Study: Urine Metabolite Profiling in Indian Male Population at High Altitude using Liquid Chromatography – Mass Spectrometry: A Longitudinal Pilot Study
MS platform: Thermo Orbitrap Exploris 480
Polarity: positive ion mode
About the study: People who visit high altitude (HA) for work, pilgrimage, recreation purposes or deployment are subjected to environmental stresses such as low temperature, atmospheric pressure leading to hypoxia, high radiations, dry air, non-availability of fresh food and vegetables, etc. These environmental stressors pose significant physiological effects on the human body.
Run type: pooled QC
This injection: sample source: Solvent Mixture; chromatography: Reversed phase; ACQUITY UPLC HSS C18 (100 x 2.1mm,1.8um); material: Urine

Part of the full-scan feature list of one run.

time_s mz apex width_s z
264 587.206 2.6e6 4 -
264 133.086 2.6e6 4 -
264 210.124 2.2e6 4 -
264 290.160 2.1e6 5 -
265 229.119 1.2e7 5 1
265 326.145 6.6e6 5 -
265 369.151 5.5e6 4 -
265 333.076 4.7e6 4 -
265 215.139 3.9e6 5 -
265 291.108 3.3e6 4 -
265 201.033 3.0e6 4 -
265 157.086 2.7e6 11 -
265 345.082 2.3e6 5 -
265 285.062 1.9e6 5 -
266 326.088 1.9e7 5 1
266 242.052 1.7e7 6 1
266 150.055 1.6e7 5 -
266 266.052 9.0e6 5 1
266 530.185 8.5e6 4 -
266 238.057 8.2e6 6 1
266 196.046 7.0e6 6 -
266 572.209 7.0e6 4 -
266 343.114 6.6e6 5 -
266 329.120 5.8e6 6 1
266 306.044 5.7e6 6 -
266 327.156 5.7e6 4 -
266 348.070 4.5e6 5 1
266 201.124 3.3e6 6 -
266 385.234 3.2e6 5 -
266 185.117 2.3e6 9 -
266 240.123 2.3e6 7 -
266 368.098 2.1e6 4 -
266 182.058 2.0e6 4 -
266 252.135 1.9e6 5 -
267 286.140 1.4e7 4 1
267 163.050 7.1e6 5 -
267 399.213 5.6e6 5 1
267 124.039 3.9e6 5 -
267 261.091 3.5e6 6 -
268 268.118 6.2e6 6 1
268 280.049 4.8e6 5 -
268 197.092 4.8e6 6 -
268 118.086 4.1e6 9 -
268 307.127 4.0e6 6 -
268 267.134 3.8e6 7 1
268 239.149 3.7e6 4 -
268 142.086 3.7e6 5 -
268 113.060 3.7e6 6 -
268 269.150 3.2e6 5 -
268 315.156 3.1e6 4 -
268 377.247 2.8e6 11 -
268 159.065 2.4e6 5 -
268 141.055 2.1e6 6 -
268 297.145 2.0e6 5 -
269 474.174 1.7e7 4 1
269 114.091 9.1e6 6 1
269 164.038 7.4e6 5 -
269 216.123 7.2e6 4 -
269 165.055 6.8e6 6 1
269 197.129 6.7e6 5 -
269 130.050 5.7e6 15 -
269 151.076 5.2e6 5 -
269 311.161 4.5e6 5 -
269 348.177 3.6e6 5 1
269 1137.378 3.3e6 4 1
269 234.080 3.1e6 5 -
269 198.113 3.0e6 7 -
269 200.092 2.9e6 7 -
269 183.102 2.8e6 9 -
269 362.145 2.6e6 4 -
269 243.123 2.5e6 5 -
269 341.081 2.1e6 4 -
269 122.027 2.0e6 7 -
269 315.192 2.0e6 4 -
269 225.112 1.9e6 5 -
270 203.092 1.7e7 5 1
270 302.160 1.1e7 8 1
270 192.106 7.1e6 5 -
270 276.054 5.1e6 5 -
270 394.135 4.2e6 5 -
270 338.088 3.5e6 5 -
270 383.218 3.3e6 5 -
270 321.181 2.2e6 4 -
270 376.124 2.1e6 5 -
270 202.054 2.1e6 4 -
271 253.129 1.0e7 4 -
271 298.186 7.1e6 4 -
271 275.111 4.9e6 4 -
271 244.155 4.6e6 5 -
271 156.113 3.7e6 5 -
271 253.116 3.3e6 4 -
271 213.124 3.2e6 5 -
271 128.107 3.2e6 5 -
271 129.066 3.1e6 13 -
271 147.077 2.8e6 5 -
271 270.155 2.6e6 4 -
271 189.124 2.3e6 4 -
272 205.096 1.9e7 9 -
272 288.181 1.4e7 10 1
272 274.165 6.3e6 5 -
272 294.101 5.9e6 5 1
272 395.095 4.8e6 5 -
272 132.102 3.2e6 4 -
272 243.171 3.0e6 5 -
272 192.069 2.4e6 4 -
272 209.139 1.9e6 5 -
273 229.155 1.8e7 8 1
273 326.088 1.7e7 4 -
273 150.055 1.4e7 4 -
273 132.045 1.1e7 4 -
273 129.055 1.1e7 3 -
273 226.071 8.8e6 4 -
273 318.166 8.0e6 6 -
273 316.176 4.1e6 5 -
273 348.070 3.8e6 4 -
273 208.145 3.3e6 5 -
273 609.779 3.2e6 5 2
273 343.114 3.0e6 3 -
273 290.197 2.8e6 8 -
273 435.225 2.5e6 4 -
273 366.130 2.2e6 5 -
273 322.132 2.1e6 4 -
273 442.208 2.1e6 5 -
274 159.092 1.3e7 3 -
274 561.278 5.6e6 4 -
274 196.061 4.7e6 6 -
274 553.194 4.6e6 4 -
274 671.202 2.8e6 4 -
274 234.134 2.6e6 6 -
274 621.193 2.0e6 4 -
275 170.060 1.6e7 5 -
275 144.081 1.1e7 5 1
275 576.183 1.0e7 4 1
275 118.065 1.0e7 5 -
275 111.044 9.9e6 6 -
275 409.188 5.7e6 5 -
275 581.235 5.1e6 5 1
275 132.081 3.6e6 4 -
275 160.076 3.5e6 5 -
275 339.096 3.2e6 5 -
275 286.165 3.0e6 9 -
275 529.288 3.0e6 5 -
275 143.073 2.9e6 5 -
275 481.219 2.7e6 4 -
275 227.032 2.5e6 4 -
275 273.145 2.3e6 7 -
275 256.118 2.1e6 5 -
275 567.256 2.1e6 5 -
275 498.191 2.1e6 4 -
276 326.160 1.9e7 4 1
276 284.113 1.5e7 5 1
276 601.272 1.4e7 4 1
276 265.119 1.1e7 5 -
276 414.199 6.5e6 5 -
276 171.056 4.9e6 6 -
276 338.135 4.1e6 4 -
276 302.137 3.7e6 5 -
276 289.090 3.0e6 4 -
276 226.372 3.0e6 6 -
276 130.065 2.6e6 5 -
276 249.109 2.5e6 5 -
276 135.044 2.4e6 5 -
276 238.108 2.1e6 7 -
276 266.103 2.0e6 4 -
276 720.342 2.0e6 5 2
277 560.188 1.4e7 5 1
277 180.066 1.3e7 5 -
277 171.066 1.3e7 4 1
277 290.160 7.0e6 4 -
277 491.251 5.1e6 4 -
277 416.131 5.1e6 5 -
277 216.123 3.6e6 6 -
277 155.070 3.0e6 7 -
277 153.055 2.4e6 7 -
277 152.034 2.2e6 5 -
277 434.123 2.1e6 4 -
278 326.038 1.4e7 4 -
278 208.145 4.8e6 5 -
278 298.165 4.3e6 5 -
278 173.081 3.8e6 6 -
278 222.160 3.0e6 5 -
278 362.139 2.5e6 5 -
278 563.188 2.4e6 4 -
278 373.125 2.4e6 6 -
278 162.055 2.3e6 5 -
278 198.059 2.3e6 4 -
278 359.128 2.2e6 4 -
279 269.150 1.1e7 5 1
279 332.182 9.7e6 4 1
279 224.092 6.4e6 5 -
279 309.143 6.3e6 5 -
279 192.106 5.7e6 5 -
279 168.066 3.9e6 5 -
279 182.081 3.5e6 5 -
279 137.060 3.2e6 18 -
279 270.134 2.8e6 4 -
279 262.165 2.5e6 6 -
279 178.087 2.5e6 5 -
279 402.140 2.3e6 4 -
279 128.107 2.2e6 4 -
